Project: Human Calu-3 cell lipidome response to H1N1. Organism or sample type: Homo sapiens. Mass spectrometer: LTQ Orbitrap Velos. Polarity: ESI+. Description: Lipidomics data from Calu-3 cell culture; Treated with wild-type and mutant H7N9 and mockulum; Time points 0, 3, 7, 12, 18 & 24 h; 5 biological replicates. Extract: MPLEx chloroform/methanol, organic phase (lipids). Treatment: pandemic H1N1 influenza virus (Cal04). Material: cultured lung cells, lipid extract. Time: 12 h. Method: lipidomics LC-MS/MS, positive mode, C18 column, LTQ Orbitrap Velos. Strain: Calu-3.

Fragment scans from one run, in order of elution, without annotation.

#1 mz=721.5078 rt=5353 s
- major, 20-100%: 184.0465, 595.6560, 661.3800, 677.2133, 702.5583, 703.4854
- minor, 0-20%: 185.0192, 649.1964, 662.3408, 665.2388

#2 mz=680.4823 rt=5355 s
- major, 20-100%: 620.3206, 622.2127, 624.4717, 638.1910, 651.5447, 662.2335, 663.4117
- minor, 0-20%: 468.0161, 656.0660, 658.7751

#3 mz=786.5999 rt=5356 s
- major, 20-100%: 183.9994, 768.5242
- minor, 0-20%: 392.3559, 684.7017, 726.5889, 727.5383, 728.7504, 740.4915, 743.5409, 769.5612

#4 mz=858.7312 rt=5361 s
- major, 20-100%: 183.9796
- minor, 0-20%: 184.9340, 594.5855, 602.1686, 675.7501, 798.6403, 799.6816, 840.6813, 841.6084

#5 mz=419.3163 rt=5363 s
- major, 20-100%: 127.0500, 275.0459, 293.1086, 359.0248, 401.2972
- minor, 0-20%: 85.1065, 148.9174, 361.1207, 383.2230, 402.2863

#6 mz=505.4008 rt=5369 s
- major, 20-100%: 445.2556, 487.3643, 488.3044, 496.7884
- minor, 0-20%: 417.3989, 420.0927, 429.3085, 447.2134, 461.4934, 469.3911

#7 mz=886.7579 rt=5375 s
- major, 20-100%: 184.0715, 185.0391, 826.6409, 868.1366, 868.7844, 869.5833
- minor, 0-20%: 799.5762, 801.8167, 828.8058, 880.9792

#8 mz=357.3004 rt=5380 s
- major, 20-100%: 283.1684, 297.0947, 313.1874, 339.1819, 340.1895
- minor, 0-20%: 265.1807, 269.1691, 295.2470, 311.2272, 321.2942

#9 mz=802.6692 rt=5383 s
- major, 20-100%: 183.9954
- minor, 0-20%: 462.4828, 492.5804, 524.5739, 670.8794, 742.7097, 758.7651, 759.9413, 784.6622, 785.5294

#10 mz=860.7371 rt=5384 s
- major, 20-100%: 184.1087, 185.0928, 842.6595, 843.6921
- minor, 0-20%: 185.9585, 675.7676, 775.5658, 800.5955, 801.4531, 802.2174

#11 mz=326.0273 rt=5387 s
- major, 20-100%: 266.0074, 267.0037
- minor, 0-20%: 233.2881, 234.1723, 249.1254, 263.2165, 265.2836, 307.2214, 308.1934, 309.1022

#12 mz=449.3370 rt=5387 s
- major, 20-100%: 96.9155, 159.9581, 179.0246, 179.8263, 207.9692, 266.9860, 284.2361, 308.1308, 350.3901, 410.0807

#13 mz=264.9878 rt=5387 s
- major, 20-100%: 222.9767, 223.9782, 264.9872
- minor, 0-20%: 207.9764, 221.9927, 224.9789, 241.9877, 247.9721

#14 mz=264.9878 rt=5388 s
- major, 20-100%: 246.2461, 247.1447
- minor, 0-20%: 134.9608, 149.1099, 181.1212, 205.1242, 207.0364, 219.0642, 229.2193, 248.1620

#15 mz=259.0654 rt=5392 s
- major, 20-100%: 157.0338, 217.0931, 231.0644, 241.1581, 242.1260
- minor, 0-20%: 183.1358, 199.1685, 201.1205, 203.0907, 223.0815

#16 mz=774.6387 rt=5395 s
- major, 20-100%: 184.0121
- minor, 0-20%: 505.5955, 510.3050, 633.7885, 714.4503, 716.3938, 731.6647, 732.5975, 756.5560, 757.5334

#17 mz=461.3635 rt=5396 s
- major, 20-100%: 289.1432, 303.2382, 401.2827, 403.2197, 443.2538, 444.3080
- minor, 0-20%: 141.0916, 155.1225, 307.2079, 452.9806

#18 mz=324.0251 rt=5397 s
- major, 20-100%: 263.9860, 265.0396, 306.1620
- minor, 0-20%: 263.2630, 266.1662, 277.1956, 289.1988, 292.1131, 305.2303, 307.2602

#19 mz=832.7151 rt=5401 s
- major, 20-100%: 184.0111
- minor, 0-20%: 184.9400, 577.1772, 594.4529, 649.7631, 773.6459, 775.0973, 797.1609, 814.6697, 815.5618

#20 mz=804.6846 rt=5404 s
- major, 20-100%: 184.0250, 745.5707, 786.4850, 787.6206
- minor, 0-20%: 185.0490, 547.4543, 591.4429, 719.8708, 744.3815, 761.6512
